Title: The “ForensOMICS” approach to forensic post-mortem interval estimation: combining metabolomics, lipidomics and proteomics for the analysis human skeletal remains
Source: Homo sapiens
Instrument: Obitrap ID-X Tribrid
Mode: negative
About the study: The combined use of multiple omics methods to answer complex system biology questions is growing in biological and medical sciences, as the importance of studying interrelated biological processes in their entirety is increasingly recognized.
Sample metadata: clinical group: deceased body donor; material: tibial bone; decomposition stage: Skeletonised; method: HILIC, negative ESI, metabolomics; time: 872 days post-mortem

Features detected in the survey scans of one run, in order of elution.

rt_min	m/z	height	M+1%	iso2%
2.25	594.438	6.7e4	-	-
2.25	607.539	6.1e4	-	-
2.25	453.295	5.7e4	-	-
2.25	530.367	4.9e4	-	-
2.26	435.346	3.1e5	25	-
2.26	571.435	1.7e5	52	-
2.26	430.352	1.6e5	31	-
2.26	920.688	9.7e4	-	-
2.26	551.355	8.2e4	-	-
2.26	619.416	5.7e4	-	-
2.26	623.484	5.5e4	-	-
2.26	507.028	5.2e4	-	-
2.27	441.357	2.0e5	25	-
2.27	412.313	1.5e5	-	-
2.27	623.533	1.4e5	-	-
2.27	484.370	1.0e5	-	-
2.27	596.423	4.5e4	-	-
2.28	466.388	9.9e4	-	-
2.28	429.263	5.8e4	-	-
2.29	369.157	1.2e5	-	-
2.29	457.351	6.0e4	-	-
2.29	874.675	5.2e4	-	-
2.29	564.290	4.9e4	-	-
2.30	496.303	2.6e5	35	-
2.30	760.589	1.9e5	51	-
2.30	687.129	1.5e5	50	45
2.30	535.362	1.4e5	27	-
2.30	384.274	1.0e5	-	-
2.30	613.365	9.2e4	-	-
2.30	540.297	6.8e4	-	-
2.30	505.313	6.7e4	-	-
2.30	675.388	6.6e4	-	-
2.30	491.336	6.0e4	-	-
2.30	663.501	5.7e4	-	-
2.30	936.683	4.2e4	-	-
2.31	354.300	2.7e5	25	-
2.31	421.294	2.0e5	24	-
2.31	712.590	1.9e5	-	-
2.31	495.367	1.8e5	-	-
2.31	351.289	1.5e5	-	-
